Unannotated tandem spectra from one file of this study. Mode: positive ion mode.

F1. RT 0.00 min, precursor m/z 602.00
mz:487.1338 i:100 | mz:277.0838 i:61 | mz:326.1394 i:22 | mz:439.1594 i:9 | mz:211.0189 i:8
mz:249.0692 i:6 | mz:352.1492 i:5 | mz:183.0323 i:3 | mz:358.1142 i:3 | mz:459.1584 i:2

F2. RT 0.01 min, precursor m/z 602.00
mz:487.1350 i:100 | mz:277.0847 i:61 | mz:326.1389 i:22 | mz:439.1603 i:9 | mz:211.0188 i:8
mz:249.0696 i:6 | mz:352.1480 i:5 | mz:183.0329 i:3 | mz:358.1172 i:3 | mz:459.1446 i:2

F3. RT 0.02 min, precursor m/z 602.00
mz:487.1367 i:100 | mz:277.0859 i:60 | mz:326.1404 i:22 | mz:439.1632 i:9 | mz:211.0199 i:8
mz:249.0709 i:6 | mz:352.1493 i:5 | mz:183.0338 i:3 | mz:358.1195 i:3 | mz:459.1458 i:2

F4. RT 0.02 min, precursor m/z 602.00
mz:487.1369 i:100 | mz:277.0827 i:60 | mz:326.1378 i:22 | mz:439.1642 i:9 | mz:211.0211 i:8
mz:249.0728 i:6 | mz:352.1494 i:5 | mz:183.0324 i:3 | mz:358.1185 i:3 | mz:459.1433 i:2

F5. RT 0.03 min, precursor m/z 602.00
mz:487.1370 i:100 | mz:277.0836 i:60 | mz:326.1367 i:22 | mz:439.1629 i:9 | mz:211.0216 i:8
mz:249.0719 i:6 | mz:352.1500 i:5 | mz:183.0314 i:3 | mz:358.1181 i:3 | mz:459.1657 i:2

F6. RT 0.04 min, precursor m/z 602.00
mz:487.1371 i:100 | mz:277.0827 i:60 | mz:326.1358 i:22 | mz:439.1621 i:9 | mz:211.0216 i:8
mz:249.0715 i:6 | mz:352.1511 i:5 | mz:183.0309 i:3 | mz:358.1180 i:3 | mz:459.1663 i:2

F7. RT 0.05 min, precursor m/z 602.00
mz:487.1375 i:100 | mz:277.0826 i:60 | mz:326.1361 i:22 | mz:211.0218 i:8 | mz:439.1398 i:8
mz:249.0717 i:6 | mz:352.1500 i:5 | mz:183.0321 i:3 | mz:358.1174 i:3 | mz:459.1626 i:2

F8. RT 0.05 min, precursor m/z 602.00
mz:487.1379 i:100 | mz:277.0834 i:60 | mz:326.1361 i:22 | mz:439.1401 i:8 | mz:211.0226 i:8
mz:249.0726 i:6 | mz:352.1505 i:5 | mz:183.0296 i:3 | mz:358.1168 i:3 | mz:459.1428 i:2

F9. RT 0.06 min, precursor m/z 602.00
mz:487.1373 i:100 | mz:277.0860 i:60 | mz:326.1379 i:22 | mz:439.1664 i:9 | mz:211.0219 i:8
mz:249.0718 i:6 | mz:352.1498 i:5 | mz:183.0293 i:3 | mz:358.1158 i:3 | mz:459.1660 i:2

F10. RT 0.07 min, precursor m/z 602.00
mz:487.1361 i:100 | mz:277.0852 i:60 | mz:326.1348 i:22 | mz:439.1666 i:9 | mz:211.0211 i:8
mz:249.0719 i:6 | mz:352.1493 i:5 | mz:183.0298 i:3 | mz:358.1152 i:3 | mz:459.1615 i:2

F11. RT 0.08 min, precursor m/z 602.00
mz:487.1354 i:100 | mz:277.0845 i:60 | mz:326.1348 i:22 | mz:439.1643 i:9 | mz:211.0213 i:8
mz:249.0724 i:6 | mz:352.1494 i:5 | mz:183.0289 i:3 | mz:358.1169 i:3 | mz:459.1624 i:2

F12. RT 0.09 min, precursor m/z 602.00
mz:487.1339 i:100 | mz:277.0834 i:61 | mz:326.1337 i:22 | mz:211.0193 i:8 | mz:439.1384 i:8
mz:249.0706 i:6 | mz:352.1475 i:5 | mz:183.0272 i:3 | mz:358.1173 i:3 | mz:459.1619 i:2

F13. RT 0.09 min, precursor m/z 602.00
mz:487.1344 i:100 | mz:277.0837 i:61 | mz:326.1345 i:22 | mz:211.0202 i:8 | mz:439.1392 i:8
mz:249.0718 i:6 | mz:352.1475 i:5 | mz:183.0272 i:3 | mz:358.1176 i:3 | mz:459.1628 i:2

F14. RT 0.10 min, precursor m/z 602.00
mz:487.1333 i:100 | mz:277.0827 i:61 | mz:326.1337 i:22 | mz:211.0202 i:8 | mz:439.1386 i:8
mz:249.0721 i:6 | mz:352.1470 i:5 | mz:183.0259 i:3 | mz:358.1176 i:3 | mz:459.1617 i:2

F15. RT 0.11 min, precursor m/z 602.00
mz:487.1333 i:100 | mz:277.0833 i:61 | mz:326.1338 i:22 | mz:211.0208 i:8 | mz:439.1391 i:8
mz:249.0724 i:6 | mz:352.1457 i:5 | mz:183.0283 i:3 | mz:358.1164 i:3 | mz:459.1621 i:2

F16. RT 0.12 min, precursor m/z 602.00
mz:487.1304 i:100 | mz:277.0775 i:61 | mz:326.1315 i:22 | mz:439.1561 i:9 | mz:211.0186 i:8
mz:249.0706 i:6 | mz:352.1385 i:5 | mz:183.0294 i:3 | mz:358.1131 i:3 | mz:459.1607 i:2

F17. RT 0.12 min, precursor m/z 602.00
mz:487.1309 i:100 | mz:277.0790 i:60 | mz:326.1321 i:22 | mz:439.1552 i:9 | mz:211.0198 i:8
mz:249.0712 i:6 | mz:352.1302 i:5 | mz:183.0302 i:3 | mz:358.1136 i:3 | mz:459.1606 i:2

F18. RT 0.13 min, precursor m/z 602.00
mz:487.1310 i:100 | mz:277.0787 i:60 | mz:326.1317 i:22 | mz:439.1559 i:9 | mz:211.0193 i:8
mz:249.0722 i:6 | mz:352.1296 i:5 | mz:183.0285 i:3 | mz:358.1145 i:3 | mz:459.1600 i:2

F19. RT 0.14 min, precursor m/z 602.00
mz:487.1324 i:100 | mz:277.0800 i:60 | mz:326.1323 i:22 | mz:439.1568 i:9 | mz:211.0191 i:8
mz:249.0714 i:6 | mz:352.1304 i:5 | mz:183.0288 i:3 | mz:358.1140 i:3 | mz:459.1431 i:2

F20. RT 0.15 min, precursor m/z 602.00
mz:487.1318 i:100 | mz:277.0789 i:60 | mz:326.1313 i:22 | mz:439.1567 i:9 | mz:211.0191 i:8
mz:249.0714 i:6 | mz:352.1468 i:5 | mz:183.0296 i:3 | mz:358.1140 i:3 | mz:459.1429 i:2

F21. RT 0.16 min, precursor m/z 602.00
mz:487.1316 i:100 | mz:277.0784 i:60 | mz:326.1313 i:22 | mz:439.1374 i:8 | mz:211.0184 i:8
mz:249.0711 i:6 | mz:352.1447 i:5 | mz:183.0300 i:3 | mz:358.1140 i:3 | mz:459.1423 i:2

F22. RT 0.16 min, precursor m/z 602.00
mz:487.1312 i:100 | mz:277.0776 i:60 | mz:326.1312 i:22 | mz:439.1573 i:9 | mz:211.0185 i:8
mz:249.0716 i:6 | mz:352.1302 i:5 | mz:183.0308 i:3 | mz:358.1153 i:3 | mz:459.1418 i:2

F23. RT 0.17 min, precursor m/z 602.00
mz:487.1310 i:100 | mz:277.0796 i:60 | mz:326.1324 i:22 | mz:439.1591 i:9 | mz:211.0202 i:8
mz:249.0727 i:6 | mz:352.1315 i:5 | mz:183.0346 i:3 | mz:358.1165 i:3 | mz:459.1406 i:2

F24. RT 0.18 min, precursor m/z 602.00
mz:487.1324 i:100 | mz:277.0794 i:60 | mz:326.1336 i:22 | mz:439.1600 i:9 | mz:211.0205 i:8
mz:249.0723 i:6 | mz:352.1480 i:5 | mz:183.0325 i:3 | mz:358.1173 i:3 | mz:459.1649 i:2

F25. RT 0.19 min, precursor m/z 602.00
mz:487.1336 i:100 | mz:277.0806 i:60 | mz:326.1353 i:22 | mz:439.1604 i:9 | mz:211.0213 i:8
mz:249.0736 i:6 | mz:352.1486 i:5 | mz:183.0350 i:3 | mz:358.1180 i:3 | mz:459.1652 i:2

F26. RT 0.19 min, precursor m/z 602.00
mz:487.1352 i:100 | mz:277.0826 i:60 | mz:326.1377 i:22 | mz:439.1616 i:9 | mz:211.0220 i:8
mz:249.0741 i:6 | mz:352.1504 i:5 | mz:183.0354 i:3 | mz:358.1194 i:3 | mz:459.1682 i:2

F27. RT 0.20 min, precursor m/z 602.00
mz:487.1350 i:100 | mz:277.0824 i:60 | mz:326.1367 i:22 | mz:439.1622 i:9 | mz:211.0216 i:8
mz:249.0742 i:6 | mz:352.1515 i:5 | mz:183.0337 i:3 | mz:358.1177 i:3 | mz:459.1674 i:2

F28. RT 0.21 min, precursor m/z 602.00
mz:487.1368 i:100 | mz:277.0843 i:60 | mz:326.1376 i:22 | mz:439.1648 i:9 | mz:211.0235 i:8
mz:249.0750 i:6 | mz:352.1519 i:5 | mz:183.0340 i:3 | mz:358.1173 i:3 | mz:459.1712 i:2

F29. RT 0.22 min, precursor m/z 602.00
mz:487.1345 i:100 | mz:277.0836 i:60 | mz:326.1373 i:22 | mz:439.1654 i:9 | mz:211.0225 i:8
mz:249.0752 i:6 | mz:352.1540 i:5 | mz:183.0332 i:3 | mz:358.1161 i:3 | mz:459.1653 i:2

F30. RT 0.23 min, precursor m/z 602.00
mz:487.1355 i:100 | mz:277.0839 i:60 | mz:326.1388 i:22 | mz:439.1646 i:9 | mz:211.0229 i:8
mz:249.0741 i:6 | mz:352.1536 i:5 | mz:183.0336 i:3 | mz:358.1173 i:3 | mz:459.1667 i:2

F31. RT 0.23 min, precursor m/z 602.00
mz:487.1338 i:100 | mz:277.0829 i:60 | mz:326.1371 i:22 | mz:439.1642 i:9 | mz:211.0222 i:8
mz:249.0734 i:6 | mz:352.1509 i:5 | mz:183.0310 i:3 | mz:358.1157 i:3 | mz:459.1674 i:2

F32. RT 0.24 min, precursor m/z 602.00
mz:487.1339 i:100 | mz:277.0827 i:60 | mz:326.1374 i:22 | mz:439.1638 i:9 | mz:211.0219 i:8
mz:249.0734 i:6 | mz:352.1502 i:5 | mz:183.0310 i:3 | mz:358.1138 i:3 | mz:459.1685 i:2

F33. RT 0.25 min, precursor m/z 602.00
mz:487.1364 i:100 | mz:277.0847 i:60 | mz:326.1378 i:22 | mz:439.1644 i:9 | mz:211.0214 i:8
mz:249.0739 i:6 | mz:352.1506 i:5 | mz:183.0328 i:3 | mz:358.1185 i:3 | mz:459.1662 i:2

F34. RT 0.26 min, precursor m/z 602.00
mz:487.1357 i:100 | mz:277.0838 i:60 | mz:326.1381 i:22 | mz:439.1635 i:9 | mz:211.0212 i:8
mz:249.0742 i:6 | mz:352.1511 i:5 | mz:183.0328 i:3 | mz:358.1173 i:3 | mz:459.1666 i:2

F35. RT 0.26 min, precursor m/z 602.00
mz:487.1371 i:100 | mz:277.0848 i:60 | mz:326.1393 i:22 | mz:439.1662 i:9 | mz:211.0215 i:8
mz:249.0760 i:6 | mz:352.1514 i:5 | mz:183.0320 i:3 | mz:358.1189 i:3 | mz:459.1654 i:2

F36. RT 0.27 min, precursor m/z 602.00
mz:487.1366 i:100 | mz:277.0840 i:59 | mz:326.1404 i:22 | mz:439.1660 i:9 | mz:211.0224 i:8
mz:249.0749 i:6 | mz:352.1507 i:5 | mz:183.0322 i:3 | mz:358.1187 i:3 | mz:459.1680 i:2

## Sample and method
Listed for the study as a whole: Serratia, Stenotrophomonas, Pantoea, Xenorhabdus
Mass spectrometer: LTQ Velos
Study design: Bacteria isolated from the guts of cycad-feeding insects were profiled for siderophores, including desferrioxamines. Metabolites were collected as pooled HPLC peaks from cultures grown with and without ferric iron, and molecular networking compared Serratia, Pantoea and Stenotrophomonas.
Sample: material: bacterial culture extract
Dataset: desferrioxamine of bacteria from insects feed in cycads
